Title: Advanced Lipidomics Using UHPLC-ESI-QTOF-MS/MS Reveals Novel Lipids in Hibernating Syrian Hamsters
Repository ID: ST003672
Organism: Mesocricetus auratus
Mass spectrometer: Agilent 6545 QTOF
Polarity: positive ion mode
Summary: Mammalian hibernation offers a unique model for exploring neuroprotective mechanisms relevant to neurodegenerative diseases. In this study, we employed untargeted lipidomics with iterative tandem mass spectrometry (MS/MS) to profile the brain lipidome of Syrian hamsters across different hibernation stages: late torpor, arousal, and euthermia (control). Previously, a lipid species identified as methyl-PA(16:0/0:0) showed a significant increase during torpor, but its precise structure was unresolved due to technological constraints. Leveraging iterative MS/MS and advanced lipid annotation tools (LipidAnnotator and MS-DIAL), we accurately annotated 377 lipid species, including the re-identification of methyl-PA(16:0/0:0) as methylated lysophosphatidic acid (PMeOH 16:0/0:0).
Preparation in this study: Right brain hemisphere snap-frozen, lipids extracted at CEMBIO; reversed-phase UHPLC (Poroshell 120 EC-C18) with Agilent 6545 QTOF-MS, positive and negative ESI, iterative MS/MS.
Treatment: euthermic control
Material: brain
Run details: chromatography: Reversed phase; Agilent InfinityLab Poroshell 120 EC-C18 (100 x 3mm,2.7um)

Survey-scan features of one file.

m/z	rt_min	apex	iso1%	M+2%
804.492	8.24	5.2e2	-	-
1080.451	8.24	5.2e2	-	-
725.518	8.26	1.5e3	56	-
357.147	8.26	7.2e2	-	-
240.153	8.26	5.1e2	-	-
455.348	8.26	5.1e2	-	-
778.539	8.28	1.3e3	46	-
731.605	8.28	1.2e3	43	-
756.553	8.28	8.3e2	50	-
132.139	8.28	6.0e2	-	-
673.529	8.28	5.7e2	-	-
428.377	8.29	7.0e2	-	-
135.044	8.29	6.7e2	-	-
838.711	8.29	5.8e2	-	-
463.316	8.31	9.7e2	-	-
178.125	8.33	1.2e3	-	-
608.572	8.33	8.8e2	55	-
714.584	8.33	5.6e2	-	-
820.585	8.34	5.0e3	48	17
898.566	8.34	7.2e2	-	-
164.924	8.36	9.5e2	-	-
610.183	8.36	6.9e2	-	-
579.535	8.38	2.6e3	45	15
774.645	8.38	2.6e3	47	19
796.626	8.38	1.5e3	40	-
861.545	8.38	9.4e2	65	-
526.293	8.38	7.0e2	-	-
883.528	8.38	5.1e2	-	-
190.942	8.39	2.1e3	-	-
629.550	8.39	1.1e3	55	-
230.957	8.39	8.9e2	-	-
228.984	8.41	6.8e2	-	-
103.956	8.41	6.1e2	-	-
501.384	8.41	5.3e2	-	-
796.584	8.43	3.2e3	52	-
749.577	8.43	9.3e2	-	-
120.983	8.43	6.0e2	-	-
202.180	8.43	5.3e2	-	-
816.590	8.44	1.3e3	53	-
692.559	8.44	1.0e3	49	-
114.110	8.44	8.0e2	-	-
131.162	8.44	8.0e2	-	-
268.998	8.44	7.5e2	-	-
393.297	8.44	6.1e2	-	-
370.387	8.44	5.9e2	-	-
790.539	8.46	2.8e3	42	-
800.660	8.46	1.3e3	64	-
143.125	8.46	7.9e2	-	-
598.627	8.46	6.2e2	59	-
792.552	8.48	1.2e3	46	-
786.499	8.48	7.2e2	-	-
716.551	8.48	6.7e2	-	-
655.566	8.48	6.7e2	-	-
811.528	8.48	6.1e2	-	-
822.641	8.48	6.1e2	-	-
298.346	8.48	5.4e2	-	-
148.954	8.49	9.8e2	-	-
846.601	8.49	6.0e2	-	-
888.623	8.49	5.9e2	-	-
804.622	8.51	2.6e3	52	-
834.480	8.51	1.6e3	72	-
764.521	8.51	1.4e3	45	-
242.284	8.51	7.4e2	-	-
372.322	8.51	7.1e2	-	-
338.255	8.51	6.6e2	-	-
190.126	8.51	5.3e2	-	-
790.655	8.51	5.2e2	-	-
833.495	8.51	5.1e2	-	-
808.666	8.53	2.5e3	52	19
830.646	8.53	1.3e3	-	-
752.660	8.53	8.8e2	53	-
1062.441	8.53	8.1e2	59	-
850.558	8.53	7.9e2	-	-
419.275	8.53	7.3e2	-	-
932.585	8.53	5.5e2	-	-
808.467	8.53	5.3e2	-	-
866.637	8.54	3.4e3	69	19
874.494	8.54	3.2e3	63	18
842.637	8.54	2.9e3	52	14
980.437	8.54	2.0e3	52	28
877.470	8.54	8.8e2	41	-
325.228	8.54	7.6e2	-	-
890.479	8.54	6.5e2	-	-
110.083	8.54	5.8e2	-	-
787.491	8.54	5.6e2	-	-
395.305	8.56	3.1e3	-	-
830.566	8.56	1.5e3	55	-
850.450	8.56	7.9e2	-	-
410.325	8.56	7.9e2	-	-
1496.046	8.56	7.5e2	94	-
972.492	8.56	6.7e2	-	-
122.054	8.56	6.5e2	-	-
383.329	8.56	5.2e2	-	-
166.087	8.56	5.1e2	-	-
792.589	8.58	3.4e3	47	-
900.488	8.58	9.7e2	54	-
580.577	8.58	6.8e2	-	-
831.648	8.58	5.6e2	-	-
449.337	8.59	2.5e3	-	-
890.655	8.59	1.3e3	55	-
800.520	8.59	1.3e3	58	-
400.345	8.59	6.7e2	-	-
822.503	8.59	6.2e2	-	-
645.496	8.59	6.0e2	-	-
228.194	8.59	5.5e2	-	-
445.378	8.61	9.6e2	-	-
912.637	8.61	9.1e2	63	-
178.131	8.61	7.7e2	-	-
361.223	8.61	6.1e2	-	-
786.647	8.63	7.5e2	-	-
389.259	8.63	6.6e2	-	-
909.543	8.64	1.1e3	50	-
566.427	8.64	5.5e2	-	-
214.982	8.64	5.1e2	-	-
887.561	8.66	2.1e3	55	23
477.311	8.66	5.8e2	-	-
202.962	8.68	6.2e2	-	-
334.223	8.68	5.1e2	-	-
860.540	8.69	2.1e3	50	24
794.651	8.69	9.9e2	67	-
754.538	8.69	7.0e2	-	-
704.521	8.69	6.5e2	-	-
674.511	8.71	1.8e3	37	-
882.522	8.71	1.3e3	-	-
812.661	8.71	1.1e3	55	-
333.299	8.71	5.8e2	-	-
122.054	8.71	5.4e2	-	-
222.148	8.71	5.2e2	-	-
309.227	8.73	8.7e2	-	-
1007.457	8.73	7.8e2	-	-
903.486	8.73	7.4e2	-	-
180.126	8.73	5.6e2	-	-
780.632	8.74	1.0e3	59	-
525.498	8.74	7.2e2	-	-
865.579	8.74	6.6e2	-	-
273.184	8.74	6.4e2	-	-
371.228	8.74	5.8e2	-	-
758.651	8.76	2.3e3	52	17
860.497	8.76	1.1e3	53	-
904.503	8.76	8.6e2	61	-
926.504	8.76	8.5e2	-	-
286.232	8.76	7.8e2	-	-
804.553	8.76	5.9e2	-	-
186.994	8.76	5.6e2	-	-
900.510	8.78	2.1e3	58	25
1006.454	8.78	1.2e3	-	-
741.598	8.78	1.2e3	62	-
854.637	8.78	1.2e3	48	-
176.139	8.78	9.5e2	-	-
202.217	8.78	7.1e2	-	-
776.622	8.78	5.7e2	-	-
318.278	8.78	5.2e2	-	-
848.583	8.79	3.0e3	58	20
443.305	8.79	2.3e3	36	-
429.290	8.79	2.2e3	36	-
457.321	8.79	1.6e3	32	-
818.604	8.79	1.4e3	59	33
415.274	8.79	8.8e2	-	-
813.619	8.79	8.3e2	78	-
868.655	8.79	6.6e2	-	-
870.565	8.79	6.3e2	-	-
252.123	8.79	6.1e2	-	-
883.526	8.79	6.1e2	-	-
894.506	8.79	5.9e2	-	-
409.320	8.81	2.7e3	-	-
782.556	8.81	2.5e3	65	-
423.336	8.81	2.0e3	-	-
582.546	8.81	1.6e3	37	-
564.535	8.81	1.4e3	41	-
824.591	8.81	9.3e2	46	-
842.571	8.81	8.3e2	-	-
396.308	8.81	7.0e2	-	-
892.654	8.81	7.0e2	66	-
345.232	8.81	6.0e2	-	-
210.113	8.81	5.9e2	-	-
301.219	8.81	5.4e2	-	-
544.418	8.81	5.3e2	-	-
810.505	8.83	1.4e3	46	43
585.446	8.83	1.1e3	-	-
755.612	8.83	5.7e2	-	-
784.665	8.84	9.8e2	65	-
171.156	8.84	8.5e2	-	-
864.574	8.84	7.9e2	-	-
132.102	8.84	7.1e2	-	-
670.625	8.86	1.8e3	-	-
241.040	8.86	6.6e2	-	-
149.100	8.86	5.5e2	-	-
792.590	8.88	2.9e3	63	-
287.207	8.88	1.2e3	-	-
252.160	8.88	5.9e2	-	-
336.311	8.88	5.4e2	-	-
116.107	8.88	5.1e2	-	-
772.525	8.89	2.4e3	55	-
638.608	8.89	9.5e2	-	-
795.510	8.89	6.6e2	-	-
206.913	8.89	6.2e2	-	-
382.282	8.89	5.2e2	-	-
563.467	8.91	1.0e3	-	-
226.134	8.91	9.6e2	-	-
400.292	8.91	7.7e2	-	-
